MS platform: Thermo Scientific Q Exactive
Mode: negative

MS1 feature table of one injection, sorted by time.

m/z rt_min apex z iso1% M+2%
544.317 7.18 5.8e5 1 28 39
341.170 7.18 4.6e5 2 40 -
314.081 7.18 3.7e5 - - -
517.283 7.18 3.6e5 - - -
335.152 7.18 2.2e5 - - -
296.607 7.18 2.1e5 - - -
466.293 7.18 2.0e5 - - -
263.130 7.18 1.9e5 - - -
161.009 7.18 1.8e5 - - -
606.311 7.18 1.6e5 1 55 -
529.311 7.18 1.6e5 - - -
327.181 7.18 1.6e5 - - -
558.757 7.18 1.5e5 - - -
337.168 7.18 1.5e5 - - -
99.009 7.18 1.5e5 - - -
381.058 7.18 1.3e5 - - -
478.227 7.18 1.3e5 - - -
252.054 7.18 1.2e5 - - -
317.160 7.19 7.5e5 1 19 -
508.340 7.19 6.8e5 1 25 -
643.288 7.19 6.0e5 1 36 -
122.976 7.19 4.9e5 - - -
343.149 7.19 3.8e5 2 45 -
329.170 7.19 3.6e5 2 40 -
626.347 7.19 3.5e5 1 36 29
467.155 7.19 3.4e5 1 27 -
580.361 7.19 3.2e5 1 35 -
526.294 7.19 2.8e5 1 43 -
645.303 7.19 2.8e5 1 38 -
356.175 7.19 2.4e5 2 36 -
357.207 7.19 1.9e5 - - -
242.176 7.19 1.7e5 - - -
572.348 7.19 1.6e5 - - -
412.217 7.19 1.6e5 - - -
490.264 7.19 1.5e5 - - -
446.201 7.19 1.4e5 - - -
329.087 7.19 1.3e5 - - -
503.132 7.19 1.3e5 - - -
933.533 7.19 1.2e5 - - -
478.294 7.19 5.6e5 1 32 -
142.998 7.19 4.0e5 - - -
576.286 7.19 2.8e5 - - -
697.356 7.19 2.4e5 1 33 -
319.176 7.19 2.2e5 - - -
460.216 7.19 2.0e5 - - -
581.320 7.19 1.7e5 - - -
270.618 7.19 1.6e5 - - -
462.232 7.19 1.4e5 - - -
391.197 7.19 1.4e5 - - -
506.324 7.19 1.3e5 - - -
448.216 7.19 1.3e5 - - -
476.278 7.20 8.6e5 1 25 -
410.200 7.20 7.0e5 1 21 -
336.159 7.20 6.0e5 2 30 -
604.317 7.20 4.9e5 1 31 -
568.267 7.20 3.7e5 - - -
313.238 7.20 2.1e5 - - -
134.894 7.20 2.1e5 - - -
457.236 7.20 2.0e5 - - -
488.247 7.20 2.0e5 - - -
271.041 7.20 1.5e5 - - -
604.298 7.20 8.3e5 1 38 -
557.321 7.20 7.2e5 - - -
528.308 7.20 4.2e5 - - -
433.236 7.20 4.1e5 1 30 -
562.335 7.20 3.4e5 - - -
504.309 7.20 2.6e5 - - -
435.251 7.20 2.5e5 - - -
544.267 7.20 2.5e5 - - -
528.285 7.20 2.5e5 - - -
496.268 7.20 2.3e5 - - -
409.236 7.20 2.2e5 - - -
498.262 7.20 2.0e5 - - -
598.492 7.20 1.8e5 - - -
398.104 7.20 1.6e5 - - -
518.285 7.20 1.5e5 - - -
224.165 7.21 1.5e5 - - -
140.035 7.21 1.5e5 - - -
144.045 7.21 1.5e5 - - -
546.487 7.21 1.3e5 - - -
260.104 7.21 2.8e5 - - -
221.034 7.22 7.2e5 - - -
192.066 7.22 5.4e5 - - -
226.996 7.22 5.3e5 - - -
331.176 7.22 2.7e5 - - -
514.664 7.22 2.1e5 - - -
597.305 7.22 1.9e5 - - -
568.995 7.22 1.9e5 - - -
595.289 7.22 6.9e5 1 32 -
305.160 7.22 3.4e5 - - -
208.934 7.22 2.6e5 - - -
218.034 7.22 2.1e5 - - -
297.614 7.22 1.3e5 - - -
201.055 7.22 1.2e5 - - -
597.494 7.24 2.4e5 - - -
315.145 7.24 2.2e5 - - -
621.999 7.24 2.2e5 - - -
96.970 7.24 2.0e5 - - -
571.288 7.24 2.0e5 - - -
569.994 7.25 1.8e5 - - -
228.993 7.25 1.8e5 - - -
599.491 7.26 1.3e5 - - -
623.995 7.28 3.0e5 - - -
285.126 7.28 1.6e5 - - -
595.497 7.31 2.2e5 - - -
596.495 7.31 2.5e5 - - -
624.994 7.31 1.9e5 - - -
143.027 7.31 1.2e5 - - -
622.997 7.33 2.5e5 - - -
141.029 7.33 1.2e5 - - -
330.919 7.35 1.5e5 - - -
784.003 7.36 1.4e5 - - -
834.010 7.36 1.2e5 - - -
661.276 7.36 3.1e5 1 33 -
100.004 7.36 2.3e5 - - -
258.921 7.37 1.5e5 - - -
231.077 7.37 2.6e5 1 17 -
142.919 7.37 1.3e5 - - -
530.279 7.38 4.4e5 - - -
330.134 7.38 1.3e5 - - -
531.282 7.39 1.3e5 - - -
625.993 7.45 1.9e5 - - -
545.489 7.45 1.5e5 - - -
70.965 7.47 1.4e5 - - -
143.027 7.47 1.4e5 - - -
178.051 7.47 2.8e5 - - -
840.002 7.48 3.4e5 - - -
141.029 7.51 1.5e5 - - -
731.333 7.52 1.6e5 - - -
567.997 7.52 1.4e5 - - -
594.498 7.52 1.3e5 - - -
172.098 7.53 1.7e5 - - -
641.663 7.54 2.3e5 - - -
498.263 7.54 7.3e5 1 29 30
678.995 7.54 1.7e5 - - -
462.286 7.55 2.5e5 1 31 -
243.062 7.55 2.3e5 - - -
234.048 7.55 1.3e5 - - -
77.015 7.55 1.6e5 - - -
357.481 7.56 1.2e5 - - -
542.493 7.56 2.2e5 - - -
528.263 7.56 2.1e5 1 43 -
291.210 7.56 1.2e5 - - -
263.628 7.57 1.8e5 - - -
543.492 7.59 2.5e5 - - -
841.000 7.59 1.3e5 - - -
500.278 7.59 6.7e5 1 30 35
514.993 7.59 2.5e5 - - -
92.034 7.59 2.1e5 - - -
280.042 7.59 1.7e5 - - -
623.330 7.59 1.5e5 - - -
319.241 7.59 1.3e5 - - -
465.984 7.60 4.4e5 - - -
730.667 7.60 2.1e5 - - -
277.129 7.61 1.8e5 - - -
90.019 7.61 1.6e5 - - -
158.082 7.62 2.7e5 - - -
102.019 7.62 1.8e5 - - -
70.927 7.62 1.2e5 - - -
144.030 7.63 5.3e5 - - -
464.320 7.63 2.1e5 - - -
326.111 7.63 1.5e5 - - -
571.991 7.63 1.2e5 - - -
551.993 7.63 4.2e5 - - -
386.480 7.63 2.0e5 - - -
100.040 7.64 2.1e5 - - -
70.965 7.64 1.2e5 - - -
391.653 7.65 1.3e5 - - -
872.674 7.67 1.7e5 - - -
281.036 7.68 4.4e5 - - -
108.029 7.68 3.9e5 - - -
498.657 7.68 1.6e5 - - -
696.995 7.68 1.3e5 - - -
876.003 7.68 1.2e5 - - -
123.048 7.68 2.7e5 - - -
116.035 7.69 2.9e5 - - -
359.978 7.69 2.4e5 - - -
117.019 7.69 5.3e5 - - -
479.325 7.69 1.8e5 - - -
258.055 7.70 3.6e5 - - -
131.035 7.70 2.7e5 - - -
246.991 7.70 2.2e5 - - -
137.986 7.70 2.2e5 - - -
659.996 7.70 2.2e5 - - -
766.003 7.70 2.1e5 - - -
767.334 7.70 1.8e5 - - -
781.674 7.70 1.6e5 - - -
479.991 7.70 2.9e5 - - -
697.995 7.70 2.7e5 - - -
676.333 7.70 1.9e5 - - -
541.495 7.70 1.6e5 - - -
835.508 7.70 1.2e5 - - -
943.345 7.71 1.3e5 - - -
551.327 7.71 3.7e5 - - -
839.336 7.71 2.7e5 - - -
640.332 7.71 1.9e5 - - -
129.038 7.71 1.6e5 - - -
838.671 7.72 3.1e5 - - -
514.660 7.72 2.2e5 - - -
944.011 7.72 2.1e5 - - -
800.008 7.72 1.7e5 - - -
329.981 7.72 1.6e5 - - -
624.661 7.72 1.2e5 - - -
224.067 7.73 1.4e5 - - -
98.025 7.76 4.5e5 - - -
405.992 7.76 2.3e5 - - -
300.984 7.77 3.4e5 - - -
675.667 7.77 1.7e5 - - -
675.001 7.77 1.3e5 - - -
804.000 7.77 1.2e5 - - -
383.484 7.77 9.9e5 - - -
785.002 7.77 3.1e5 - - -
501.653 7.77 2.3e5 - - -
570.992 7.77 2.1e5 - - -
606.327 7.77 1.9e5 - - -
660.662 7.77 1.9e5 - - -
836.507 7.77 1.7e5 - - -
70.927 7.77 1.4e5 - - -
140.923 7.77 1.3e5 - - -
694.334 7.77 1.2e5 - - -
434.490 7.78 4.2e5 - - -
677.664 7.78 2.2e5 - - -
871.343 7.78 1.5e5 - - -
492.486 7.78 3.3e5 - - -
872.008 7.78 1.8e5 - - -
176.952 7.78 1.6e5 - - -
729.336 7.79 1.8e5 - - -
587.994 7.79 1.7e5 - - -
409.320 7.79 2.7e5 - - -
439.483 7.79 2.5e5 - - -
447.318 7.79 2.5e5 - - -
659.331 7.79 2.4e5 - - -
678.330 7.79 1.8e5 - - -
499.323 7.79 1.5e5 - - -
768.000 7.79 1.5e5 - - -
925.677 7.79 1.5e5 - - -
694.999 7.79 1.4e5 - - -
530.279 7.79 1.3e5 - - -
836.008 7.80 4.5e5 - - -
428.319 7.80 4.4e5 - - -
697.329 7.80 3.9e5 - - -
836.674 7.80 3.3e5 - - -
443.324 7.80 2.1e5 - - -
873.340 7.80 1.8e5 - - -
834.676 7.80 1.4e5 - - -
304.063 7.80 9.9e5 - - -
515.992 7.80 8.4e5 - - -
839.003 7.80 2.8e5 - - -
518.654 7.80 2.6e5 3 81 -
587.328 7.80 1.9e5 - - -
586.663 7.80 1.4e5 - - -
604.331 7.80 1.4e5 - - -
498.324 7.81 9.0e5 - - -
552.659 7.81 4.3e5 - - -
274.483 7.81 3.0e5 - - -
412.981 7.81 2.2e5 - - -
140.922 7.81 1.7e5 - - -
70.926 7.81 1.6e5 - - -
606.993 7.81 1.6e5 - - -
142.918 7.81 1.6e5 - - -
497.991 7.81 1.4e5 - - -
87.946 7.81 1.3e5 - - -
841.999 7.81 1.3e5 - - -
72.923 7.81 1.2e5 - - -
277.478 7.81 2.8e5 - - -
390.987 7.81 1.3e5 - - -
500.321 7.82 6.3e5 - - -
429.650 7.82 2.6e5 - - -
482.654 7.82 2.5e5 - - -
408.654 7.82 2.2e5 - - -
447.984 7.82 1.6e5 - - -
926.342 7.82 1.4e5 - - -
328.982 7.82 1.4e5 - - -
691.338 7.82 1.3e5 - - -
732.664 7.82 1.2e5 - - -
380.489 7.82 3.5e5 - - -
487.494 7.82 3.1e5 - - -
410.651 7.82 2.1e5 - - -
392.318 7.82 1.6e5 - - -
430.316 7.82 1.4e5 - - -
781.007 7.82 1.2e5 - - -
326.487 7.83 3.0e5 - - -
785.668 7.83 2.1e5 - - -
491.487 7.83 4.9e5 - - -
462.323 7.83 2.5e5 - - -
459.993 7.83 1.9e5 - - -
317.162 7.83 1.8e5 - - -
801.338 7.83 1.7e5 - - -
384.483 7.84 7.7e5 - - -
696.663 7.84 5.1e5 - - -
640.998 7.84 2.4e5 - - -
800.672 7.84 1.7e5 - - -
353.987 7.85 8.0e5 - - -
408.987 7.85 7.9e5 - - -
695.332 7.85 7.8e5 - - -
303.070 7.85 3.5e5 - - -
458.995 7.85 2.4e5 - - -
803.336 7.85 1.6e5 - - -
786.999 7.85 1.5e5 - - -
297.098 7.85 1.3e5 - - -
499.656 7.85 8.4e5 - - -
410.984 7.85 6.6e5 - - -
837.007 7.85 3.6e5 2 64 -
783.005 7.85 3.3e5 - - -
550.661 7.85 2.6e5 1 24 -
642.329 7.85 2.5e5 - - -
519.986 7.85 2.2e5 1 27 -
605.662 7.85 1.7e5 - - -
874.671 7.85 1.7e5 - - -
486.495 7.85 1.3e5 - - -
411.983 7.86 7.5e5 - - -
497.659 7.86 6.8e5 - - -
302.981 7.86 6.4e5 - - -
517.323 7.86 4.3e5 - - -
553.324 7.86 4.1e5 - - -
481.322 7.86 3.5e5 - - -
782.339 7.86 2.1e5 - - -
549.996 7.86 1.7e5 - - -
841.334 7.86 1.5e5 - - -
840.668 7.86 1.5e5 - - -
463.987 7.86 9.3e5 - - -
498.990 7.86 9.1e5 - - -
358.980 7.86 8.7e5 - - -
461.990 7.86 8.5e5 - - -
489.490 7.86 6.7e5 - - -
488.492 7.86 5.7e5 - - -
444.655 7.86 4.8e5 - - -
445.321 7.86 4.8e5 - - -
516.657 7.86 4.7e5 - - -
500.987 7.86 4.7e5 - - -
496.993 7.86 4.6e5 - - -
466.983 7.86 3.9e5 - - -
413.980 7.86 2.3e5 - - -
544.490 7.86 2.3e5 - - -
642.995 7.86 2.1e5 - - -
307.974 7.86 2.0e5 - - -
657.999 7.86 1.8e5 - - -
360.977 7.86 1.7e5 - - -
493.485 7.86 1.7e5 - - -
945.009 7.86 1.5e5 - - -
249.977 7.86 1.5e5 - - -
146.046 7.86 1.4e5 - - -
534.324 7.86 1.3e5 - - -
460.992 7.87 1.0e6 - - -
445.987 7.87 4.9e5 - - -
837.339 7.87 4.3e5 - - -
515.326 7.87 3.5e5 - - -
513.995 7.87 3.3e5 - - -
481.988 7.87 2.8e5 - - -
695.664 7.87 1.8e5 - - -
698.661 7.87 1.8e5 - - -
604.996 7.87 1.7e5 - - -
304.978 7.87 2.5e5 - - -
411.317 7.87 1.7e5 - - -
385.481 7.88 4.0e5 - - -
426.322 7.88 3.8e5 - - -
589.325 7.88 1.5e5 - - -
643.661 7.88 1.3e5 - - -
143.970 7.88 1.3e5 - - -
496.327 7.88 2.5e5 - - -
874.006 7.88 1.8e5 - - -
87.999 7.88 1.2e5 - - -
838.005 7.89 6.0e5 - - -
766.669 7.89 2.3e5 - - -
731.998 7.89 2.2e5 1 30 -
333.477 7.89 2.0e5 - - -
519.320 7.89 1.8e5 - - -
694.667 7.89 7.7e5 - - -
490.489 7.89 7.0e5 - - -
694.001 7.89 7.0e5 - - -
692.669 7.89 3.7e5 - - -
784.336 7.89 3.1e5 - - -
553.990 7.89 3.0e5 - - -
838.505 7.89 1.7e5 - - -
623.329 7.89 1.3e5 - - -
435.489 7.90 6.5e5 - - -
437.486 7.90 6.0e5 - - -
332.478 7.90 5.5e5 - - -
446.653 7.90 3.7e5 - - -
463.654 7.90 2.8e5 - - -
764.671 7.90 1.6e5 - - -
639.666 7.90 1.4e5 - - -
87.999 7.90 1.3e5 - - -
428.985 7.90 4.1e5 - - -
730.002 7.90 2.6e5 - - -
658.665 7.90 2.1e5 - - -
657.334 7.90 1.6e5 - - -
129.940 7.90 1.3e5 - - -
127.943 7.91 9.1e5 - - -
461.657 7.91 1.8e5 - - -
133.014 7.91 1.7e5 - - -
502.318 7.91 1.6e5 - - -
91.967 7.92 9.8e5 - - -
381.487 7.92 7.3e5 - - -
517.989 7.92 7.0e5 - - -
695.998 7.92 6.5e5 - - -
426.988 7.92 5.1e5 - - -
252.973 7.92 5.0e5 - - -
146.967 7.92 4.6e5 - - -
438.484 7.92 3.9e5 - - -
